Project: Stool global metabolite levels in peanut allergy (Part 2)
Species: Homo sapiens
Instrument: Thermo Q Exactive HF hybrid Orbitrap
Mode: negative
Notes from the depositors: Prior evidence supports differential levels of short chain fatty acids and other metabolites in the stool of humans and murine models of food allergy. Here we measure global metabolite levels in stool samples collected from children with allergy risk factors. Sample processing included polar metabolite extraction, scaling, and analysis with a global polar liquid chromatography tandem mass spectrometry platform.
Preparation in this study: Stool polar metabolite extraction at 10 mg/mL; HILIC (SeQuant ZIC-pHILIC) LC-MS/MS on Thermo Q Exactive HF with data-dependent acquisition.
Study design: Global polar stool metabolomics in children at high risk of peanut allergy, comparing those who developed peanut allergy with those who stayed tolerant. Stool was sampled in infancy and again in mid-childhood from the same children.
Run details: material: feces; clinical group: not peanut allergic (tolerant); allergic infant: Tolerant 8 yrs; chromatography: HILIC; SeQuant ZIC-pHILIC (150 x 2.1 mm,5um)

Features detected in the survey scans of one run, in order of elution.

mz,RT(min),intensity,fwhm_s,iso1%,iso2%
261.099,8.60,4.3e4,18,-,-
152.023,8.60,4.3e4,12,-,-
217.072,8.62,1.3e5,13,-,-
242.078,8.62,1.1e5,20,-,-
343.116,8.62,8.0e4,15,18,-
145.061,8.62,7.1e4,12,-,-
166.034,8.62,5.5e4,14,-,-
142.050,8.62,4.8e4,13,-,-
246.098,8.62,4.5e4,22,-,-
272.078,8.64,1.9e5,15,-,-
101.023,8.64,1.3e5,26,-,-
188.067,8.64,8.8e4,12,-,-
115.076,8.64,8.6e4,14,-,-
129.019,8.66,2.2e5,16,-,-
247.119,8.66,1.4e5,15,11,-
333.076,8.66,9.3e4,13,-,-
145.014,8.66,6.8e4,13,-,-
214.021,8.66,5.3e4,15,-,-
164.071,8.66,4.6e4,61,-,-
228.099,8.68,1.3e5,38,-,-
225.007,8.68,8.7e4,18,-,-
166.034,8.68,5.7e4,16,-,-
151.060,8.68,5.0e4,12,-,-
100.040,8.68,4.3e4,17,-,-
270.110,8.68,4.1e4,19,-,-
180.052,8.70,8.1e4,18,-,-
142.050,8.70,4.1e4,7,-,-
243.062,8.70,4.1e4,9,-,-
135.045,8.70,4.0e4,16,-,-
173.056,8.73,2.0e5,13,-,-
331.097,8.73,1.3e5,19,17,-
176.056,8.73,4.9e4,27,-,-
330.167,8.75,1.7e5,55,-,-
171.041,8.75,1.7e5,14,-,-
172.061,8.75,1.1e5,15,-,-
243.063,8.75,4.6e4,17,-,-
238.083,8.75,4.0e4,17,-,-
249.062,8.78,1.7e5,18,-,-
232.082,8.78,1.6e5,16,-,-
223.061,8.78,1.0e5,15,-,-
157.050,8.80,1.8e5,18,6,-
182.045,8.80,6.5e4,20,-,-
81.045,8.80,6.0e4,11,-,-
307.086,8.82,2.3e5,16,9,-
116.035,8.82,1.7e5,11,-,-
321.076,8.82,1.4e5,18,10,-
193.071,8.85,2.4e5,16,6,-
123.901,8.85,4.3e4,13,-,-
394.162,8.85,4.2e4,22,-,-
150.042,8.87,1.5e5,17,-,-
204.030,8.87,9.8e4,20,-,-
363.120,8.87,7.7e4,14,30,-
95.979,8.87,5.8e4,15,-,-
132.066,8.87,5.5e4,13,-,-
267.062,8.87,3.9e4,13,-,-
205.072,8.89,1.4e5,13,10,-
279.099,8.89,1.2e5,24,18,-
115.076,8.89,9.2e4,7,-,-
275.125,8.89,6.2e4,15,-,-
150.056,8.89,6.0e4,14,-,-
115.039,8.89,5.9e4,20,-,-
278.125,8.89,5.2e4,15,-,-
201.088,8.89,4.5e4,38,-,-
303.072,8.89,4.0e4,55,-,-
133.050,8.91,2.4e5,10,-,-
190.072,8.91,6.2e4,17,-,-
95.979,8.91,6.1e4,23,-,-
91.039,8.91,5.4e4,19,-,-
223.082,8.91,5.2e4,36,-,-
287.136,8.91,4.6e4,19,-,-
195.050,8.91,4.5e4,20,-,-
98.024,8.91,4.3e4,27,-,-
301.104,8.91,4.1e4,29,-,-
360.178,8.94,1.1e5,29,21,-
102.055,8.94,5.4e4,15,-,-
182.057,8.96,1.3e5,14,-,-
163.099,8.96,7.9e4,7,-,-
145.061,8.96,6.9e4,33,-,-
163.024,8.96,5.6e4,11,-,-
243.146,8.96,4.5e4,20,-,-
233.078,8.96,4.0e4,16,-,-
115.076,8.99,8.2e4,7,-,-
220.082,8.99,7.7e4,20,-,-
143.034,8.99,5.7e4,23,-,-
92.021,8.99,4.2e4,33,-,-
175.061,9.01,2.1e5,22,-,-
225.099,9.01,9.1e4,20,-,-
179.035,9.01,6.6e4,19,-,-
487.167,9.01,4.7e4,13,-,-
171.947,9.01,4.2e4,17,-,-
327.129,9.01,3.9e4,14,-,-
157.025,9.03,1.1e5,12,-,-
135.045,9.03,4.5e4,19,-,-
205.035,9.03,4.4e4,22,-,-
300.120,9.03,4.3e4,21,-,-
204.087,9.06,2.3e5,15,7,-
111.019,9.06,1.0e5,33,-,-
110.024,9.06,6.5e4,12,-,-
163.098,9.08,6.9e4,13,-,-
129.061,9.08,4.3e4,9,-,-
